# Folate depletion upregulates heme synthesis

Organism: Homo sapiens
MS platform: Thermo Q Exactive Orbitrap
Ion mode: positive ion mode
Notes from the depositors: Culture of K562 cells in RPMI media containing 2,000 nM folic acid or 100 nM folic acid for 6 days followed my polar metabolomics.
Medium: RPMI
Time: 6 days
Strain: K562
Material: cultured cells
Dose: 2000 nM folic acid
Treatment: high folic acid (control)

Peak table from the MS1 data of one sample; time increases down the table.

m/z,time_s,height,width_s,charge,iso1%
128.034,191,4.0e5,34,-,-
412.109,191,3.9e5,19,-,-
334.114,191,3.8e5,21,-,-
339.140,191,3.7e5,28,-,-
236.103,191,3.2e5,15,-,-
316.065,191,2.9e5,28,-,-
223.072,191,2.8e5,17,-,-
200.092,191,2.8e5,24,-,-
161.092,191,2.7e5,13,-,-
160.024,191,2.6e5,9,-,-
239.103,191,2.6e5,17,-,-
339.264,191,2.5e5,28,-,-
184.108,191,2.4e5,11,-,-
344.097,191,2.4e5,24,-,-
384.093,191,2.4e5,15,-,-
342.082,191,2.4e5,21,-,-
164.034,191,2.1e5,13,-,-
225.051,191,2.0e5,13,-,-
295.093,191,2.0e5,11,-,-
261.072,191,1.9e5,9,-,-
382.135,191,1.8e5,9,-,-
309.109,191,1.8e5,9,-,-
285.072,193,1.4e6,17,-,-
144.982,193,1.1e6,15,-,-
187.024,193,1.1e6,13,-,-
217.035,193,1.0e6,13,-,-
189.087,193,7.2e5,17,-,-
97.076,193,6.1e5,11,-,-
212.103,193,6.0e5,15,-,-
146.981,193,5.4e5,17,-,-
279.145,193,4.1e5,21,-,-
198.087,193,3.1e5,11,-,-
159.077,193,3.0e5,26,-,-
146.081,193,2.9e5,9,-,-
277.199,193,2.7e5,32,-,-
217.118,193,2.4e5,15,-,-
303.083,193,2.4e5,15,-,-
282.109,193,2.3e5,11,-,-
293.099,193,2.2e5,13,-,-
359.109,193,2.2e5,13,-,-
408.114,193,1.8e5,13,-,-
172.061,196,1.7e6,19,-,-
126.055,196,1.1e6,13,-,-
194.093,196,1.1e6,15,-,-
266.135,196,1.0e6,13,-,-
137.035,196,9.5e5,21,-,-
95.061,196,5.7e5,13,-,-
544.131,196,4.7e5,15,-,-
275.124,196,4.6e5,26,-,-
306.118,196,4.5e5,34,-,-
356.119,196,4.2e5,30,-,-
114.074,196,3.9e5,11,-,-
352.124,196,3.6e5,24,-,-
284.197,196,3.6e5,52,-,-
153.030,196,3.3e5,13,-,-
176.035,196,3.3e5,11,-,-
267.098,196,3.0e5,21,-,-
243.061,196,2.9e5,15,-,-
363.140,196,2.8e5,15,-,-
199.181,196,2.5e5,26,-,-
226.082,196,2.4e5,9,-,-
190.098,196,2.3e5,9,-,-
262.092,198,1.6e6,19,1,15
155.045,198,1.3e6,21,-,-
206.103,198,9.6e5,28,-,-
368.136,198,8.4e5,9,-,-
384.150,198,6.8e5,26,-,-
350.126,198,5.9e5,9,-,-
126.066,198,5.3e5,19,-,-
368.155,198,4.4e5,15,-,-
245.063,198,4.0e5,15,-,-
374.109,198,3.9e5,15,-,-
176.038,198,3.7e5,13,-,-
190.108,198,3.2e5,52,-,-
204.123,198,3.0e5,11,-,-
169.050,198,2.9e5,24,-,-
221.104,198,2.7e5,13,-,-
249.108,198,2.5e5,11,-,-
301.055,198,2.5e5,9,-,-
177.128,198,2.3e5,19,-,-
346.114,198,2.1e5,11,-,-
258.108,198,1.6e5,11,-,-
231.098,200,1.4e6,21,-,-
300.092,200,1.3e6,17,-,-
294.082,200,9.7e5,34,-,-
420.131,200,6.4e5,9,-,-
426.178,200,5.5e5,9,-,-
345.110,200,5.4e5,13,-,-
209.092,200,4.9e5,30,-,-
194.083,200,4.3e5,15,-,-
174.040,200,4.1e5,9,-,-
145.097,200,4.1e5,13,-,-
184.085,200,3.4e5,13,-,-
299.096,200,3.4e5,9,-,-
398.147,200,3.2e5,13,-,-
111.008,200,2.8e5,9,-,-
127.039,200,2.6e5,11,-,-
158.154,200,1.8e5,21,-,-
392.136,202,1.4e6,13,-,-
430.099,202,1.4e6,15,-,-
